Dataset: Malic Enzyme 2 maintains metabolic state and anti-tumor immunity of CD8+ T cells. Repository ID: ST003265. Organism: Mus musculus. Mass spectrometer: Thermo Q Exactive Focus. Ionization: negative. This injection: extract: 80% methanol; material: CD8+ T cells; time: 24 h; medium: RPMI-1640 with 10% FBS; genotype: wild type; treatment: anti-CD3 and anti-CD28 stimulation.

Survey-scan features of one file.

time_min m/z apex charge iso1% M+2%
14.56 296.895 2.4e6 - - -
14.58 96.970 4.0e8 1 0 1
14.58 78.959 1.3e8 - - -
14.58 216.929 7.2e7 - - -
14.58 198.918 4.8e7 - - -
14.58 336.888 4.2e7 - - -
14.58 298.932 2.6e7 1 4 3
14.58 358.870 2.3e7 - - -
14.58 478.829 2.3e7 - - -
14.58 456.847 2.3e7 - - -
14.58 576.806 1.4e7 - - -
14.58 318.877 1.2e7 - - -
14.58 620.770 1.0e7 - - -
14.58 598.788 1.0e7 - - -
14.58 280.921 8.7e6 - - -
14.58 418.891 3.7e6 - - -
14.58 489.820 3.5e6 - - -
14.58 527.818 3.3e6 - - -
14.58 718.747 3.3e6 - - -
14.58 762.711 3.2e6 - - -
14.58 740.729 3.2e6 - - -
14.58 322.849 3.0e6 - - -
14.58 174.947 2.8e6 - - -
14.58 696.765 2.7e6 - - -
14.60 238.911 3.3e7 - - -
14.60 223.020 1.9e7 - - -
14.60 500.811 1.9e7 - - -
14.60 380.852 1.5e7 - - -
14.60 522.793 1.3e7 - - -
14.60 440.873 9.9e6 - - -
14.60 340.859 8.9e6 - - -
14.60 164.957 7.5e6 - - -
14.60 642.752 7.1e6 - - -
14.60 544.775 7.0e6 - - -
14.60 220.900 5.6e6 - - -
14.60 664.734 5.2e6 - - -
14.60 362.841 5.2e6 - - -
14.60 402.834 4.0e6 - - -
14.60 451.823 3.8e6 - - -
14.60 462.814 3.7e6 - - -
14.60 246.961 3.4e6 - - -
14.60 440.832 3.2e6 - - -
14.60 549.800 3.0e6 - - -
14.60 511.802 2.8e6 - - -
14.60 582.773 2.8e6 - - -
14.60 160.962 2.5e6 - - -
14.62 178.973 1.1e8 1 3 1
14.62 342.896 4.5e7 1 2 2
14.62 260.893 3.8e7 - - -
14.62 320.914 1.7e7 1 3 -
14.62 484.837 1.6e7 1 5 -
14.62 462.855 1.6e7 - - -
14.62 302.903 1.0e7 - - -
14.62 566.840 1.0e7 - - -
14.62 402.917 6.0e6 - - -
14.62 432.845 4.4e6 - - -
14.62 626.778 4.2e6 - - -
14.62 328.880 4.0e6 - - -
14.62 410.884 4.0e6 - - -
14.62 426.023 3.7e6 - - -
14.62 525.839 3.2e6 - - -
14.62 284.916 2.8e6 - - -
14.62 492.887 2.4e6 - - -
14.64 141.017 4.6e8 - - -
14.64 96.970 3.3e8 - - -
14.64 282.958 1.2e8 1 4 2
14.64 260.976 3.9e7 1 5 2
14.64 424.899 3.1e7 1 5 3
14.64 200.955 2.5e7 1 3 -
14.64 506.903 2.2e7 1 7 3
14.64 268.943 1.2e7 - - -
14.64 648.844 6.5e6 - - -
14.64 380.935 5.5e6 - - -
14.64 708.781 4.0e6 - - -
14.64 611.146 3.1e6 1 22 -
14.64 633.128 2.9e6 - - -
14.64 517.894 2.8e6 - - -
14.64 484.921 2.8e6 - - -
14.64 790.785 2.7e6 - - -
14.64 304.940 2.5e6 - - -
14.66 588.906 1.2e7 1 12 -
14.66 730.847 3.8e6 - - -
14.66 677.092 3.0e6 - - -
14.66 599.897 2.9e6 - - -
14.66 305.069 2.8e6 - - -
14.66 528.885 2.7e6 - - -
14.66 558.896 2.6e6 - - -
14.66 528.927 2.4e6 - - -
14.68 127.001 3.2e7 - - -
14.68 670.909 7.6e6 1 11 -
14.68 432.949 4.5e6 - - -
14.68 692.891 4.1e6 - - -
14.68 610.888 3.5e6 - - -
14.70 364.962 6.7e7 1 6 2
14.70 350.946 6.9e6 - - -
14.70 774.894 4.1e6 - - -
14.70 591.952 3.8e6 - - -
14.70 752.912 2.8e6 - - -
14.72 141.017 7.3e8 1 4 -
14.72 446.965 3.7e7 1 10 3
